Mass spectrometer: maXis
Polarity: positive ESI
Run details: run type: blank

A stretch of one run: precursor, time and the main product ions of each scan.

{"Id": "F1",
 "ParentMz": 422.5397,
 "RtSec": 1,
 "m_z": [112.9927,131.0015,149.0137,167.0220,221.0306,277.0540,297.9882,393.9790],
 "intensity": [14,95,100,62,17,17,14,17]}

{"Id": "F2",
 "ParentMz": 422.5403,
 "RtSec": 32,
 "m_z": [131.0014,149.0124,167.0235,393.9727,413.9779],
 "intensity": [89,100,48,21,16]}

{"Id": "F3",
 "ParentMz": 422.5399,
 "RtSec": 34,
 "m_z": [131.0016,149.0127,167.0246,221.0328,270.9711,277.0580],
 "intensity": [68,100,44,22,13,26]}

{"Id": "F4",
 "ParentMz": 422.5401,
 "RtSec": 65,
 "m_z": [100.9910,131.0009,149.0102,167.0238,223.0524,393.9735,413.9771],
 "intensity": [19,86,100,90,25,26,20]}

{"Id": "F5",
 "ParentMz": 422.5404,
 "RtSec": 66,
 "m_z": [112.9897,131.0018,149.0110,167.0232,297.9964,415.9709],
 "intensity": [12,71,100,71,12,14]}

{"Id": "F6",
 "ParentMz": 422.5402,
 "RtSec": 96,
 "m_z": [98.9735,112.9887,131.0006,149.0108,167.0245,203.0219,221.0316,248.9837],
 "intensity": [14,22,66,100,31,20,18,16]}

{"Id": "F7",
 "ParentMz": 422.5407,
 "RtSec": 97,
 "m_z": [98.9726,100.9903,131.0015,149.0130,167.0235,221.0356,223.0477,276.9806,393.9724],
 "intensity": [15,18,100,99,71,43,18,15,17]}

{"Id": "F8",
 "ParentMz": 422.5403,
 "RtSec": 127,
 "m_z": [112.9901,131.0009,149.0125,167.0219,287.9441],
 "intensity": [14,81,100,57,11]}

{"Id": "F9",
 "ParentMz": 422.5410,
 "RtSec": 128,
 "m_z": [98.9758,131.0022,149.0124,167.0239,221.0376],
 "intensity": [17,100,90,57,21]}

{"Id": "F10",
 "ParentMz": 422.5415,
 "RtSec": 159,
 "m_z": [98.9756,116.9854,131.0020,134.9947,149.0115,167.0236,221.0369,223.0488,245.9393,251.0456],
 "intensity": [10,11,61,11,100,54,11,11,10,10]}

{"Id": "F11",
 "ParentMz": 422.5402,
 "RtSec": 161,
 "m_z": [98.9753,131.0019,149.0121,167.0237,223.0511,277.0591,386.0209,393.9680,413.9739],
 "intensity": [8,80,100,61,10,24,8,15,8]}

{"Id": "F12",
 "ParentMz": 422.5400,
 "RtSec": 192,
 "m_z": [98.9756,131.0014,149.0117,167.0231,185.0341,239.0468,276.9961,277.0638,373.9648,393.9760,413.9850,415.9738],
 "intensity": [10,68,100,46,8,10,9,11,8,11,8,12]}

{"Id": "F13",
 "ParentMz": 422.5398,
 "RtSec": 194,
 "m_z": [98.9748,100.9918,112.9907,119.0000,131.0019,149.0136,167.0222,221.0348,259.0109,329.9540,393.9648,413.9807,415.9822],
 "intensity": [19,11,11,14,76,100,57,9,9,11,10,14,11]}

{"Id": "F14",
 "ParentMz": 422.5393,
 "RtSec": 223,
 "m_z": [112.9896,131.0014,149.0116,167.0231,221.0339,277.0635,351.9646],
 "intensity": [14,100,96,62,13,14,9]}

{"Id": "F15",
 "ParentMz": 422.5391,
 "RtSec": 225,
 "m_z": [98.9737,112.9916,119.0013,131.0017,149.0113,167.0233,223.0497,238.9859,393.9681,415.9720],
 "intensity": [16,11,14,89,100,65,21,8,11,13]}

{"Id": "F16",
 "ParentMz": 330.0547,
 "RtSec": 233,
 "m_z": [92.0478,108.0434,112.9889,130.9987,149.0117,156.0113,156.0759,164.9843,177.0071,177.0505,205.0429,212.0376,230.0459,248.0572,311.0879,312.0877],
 "intensity": [45,66,26,26,50,92,100,35,30,29,29,24,51,32,45,24]}

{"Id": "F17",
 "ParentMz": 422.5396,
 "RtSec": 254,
 "m_z": [98.9749,131.0011,149.0119,167.0233,169.0172,221.0351,223.0478,290.9290,311.9471,331.9499,393.9680,413.9702],
 "intensity": [10,100,81,47,12,16,11,11,12,13,13,10]}

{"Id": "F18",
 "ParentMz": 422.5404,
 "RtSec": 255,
 "m_z": [98.9738,112.9918,116.9840,131.0006,132.0055,149.0127,167.0211,221.0275,241.0623,377.0119],
 "intensity": [9,10,11,69,9,100,52,9,11,9]}

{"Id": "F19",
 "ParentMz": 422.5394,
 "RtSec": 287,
 "m_z": [98.9740,112.9890,118.9982,131.0006,134.9986,149.0119,167.0235,223.0493,237.0280,269.9984,289.9477,349.0226],
 "intensity": [19,12,10,78,14,100,57,15,10,11,13,11]}

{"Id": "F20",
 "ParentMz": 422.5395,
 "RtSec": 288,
 "m_z": [112.9902,116.9847,131.0003,149.0126,167.0218,221.0332,223.0505],
 "intensity": [18,14,92,100,45,10,17]}

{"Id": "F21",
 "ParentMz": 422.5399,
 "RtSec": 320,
 "m_z": [112.9889,131.0005,149.0119,167.0220,223.0528,317.9978],
 "intensity": [24,73,87,100,13,14]}

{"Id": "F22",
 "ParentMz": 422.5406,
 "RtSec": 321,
 "m_z": [98.9737,131.0012,149.0112,167.0222,189.0056,221.0322,245.9393],
 "intensity": [31,100,96,82,24,20,21]}

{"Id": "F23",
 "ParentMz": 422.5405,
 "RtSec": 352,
 "m_z": [98.9748,100.9903,112.9909,131.0003,149.0128,167.0218,246.9864,292.9887,331.9531,377.0140,393.9703,415.9749],
 "intensity": [11,12,13,51,100,37,11,13,12,11,14,10]}

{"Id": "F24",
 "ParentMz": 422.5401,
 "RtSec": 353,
 "m_z": [112.9903,119.0005,131.0009,149.0133,167.0226,263.0367,351.9636],
 "intensity": [26,16,88,100,76,15,18]}

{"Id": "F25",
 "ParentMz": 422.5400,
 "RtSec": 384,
 "m_z": [131.0020,134.9956,149.0118,167.0236,189.0061,223.0481,331.9591,413.9805],
 "intensity": [35,15,100,38,13,23,13,13]}

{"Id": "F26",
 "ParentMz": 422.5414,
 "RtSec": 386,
 "m_z": [131.0020,149.0117,167.0254,276.4762,297.4872,327.4973],
 "intensity": [100,85,68,18,20,25]}

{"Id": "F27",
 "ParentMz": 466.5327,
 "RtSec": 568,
 "m_z": [203.0551,466.5365],
 "intensity": [5,100]}

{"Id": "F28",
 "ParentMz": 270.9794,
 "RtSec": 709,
 "m_z": [116.9881,132.9894,135.0028,184.9813,205.0670,230.1411],
 "intensity": [5,12,100,10,8,12]}

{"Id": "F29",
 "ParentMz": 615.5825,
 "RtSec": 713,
 "m_z": [129.9877,135.0035,179.0310,184.9803,226.9530,296.9931,615.5820],
 "intensity": [4,10,3,4,3,3,100]}

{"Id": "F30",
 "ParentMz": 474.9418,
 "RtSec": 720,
 "m_z": [90.9769,132.9874,135.0025,136.0057,158.9639,184.9784,207.0232,226.9524,270.9814,473.3526],
 "intensity": [5,10,100,5,13,16,5,7,9,17]}

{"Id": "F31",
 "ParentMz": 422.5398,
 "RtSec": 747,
 "m_z": [98.9742,112.9903,116.9829,119.0021,131.0012,149.0125,167.0239,215.9070,247.9055,249.8869,252.9136,257.9357,265.9218,306.8660,393.9716],
 "intensity": [21,18,11,14,78,100,59,12,22,11,13,11,21,12,20]}

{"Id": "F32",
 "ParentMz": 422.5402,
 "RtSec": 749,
 "m_z": [131.0013,149.0118,167.0223,189.0123,247.9034,288.9361,291.9362,292.9351,308.9523,353.9622,373.9619,393.9628],
 "intensity": [100,96,47,11,15,13,10,15,13,10,11,11]}
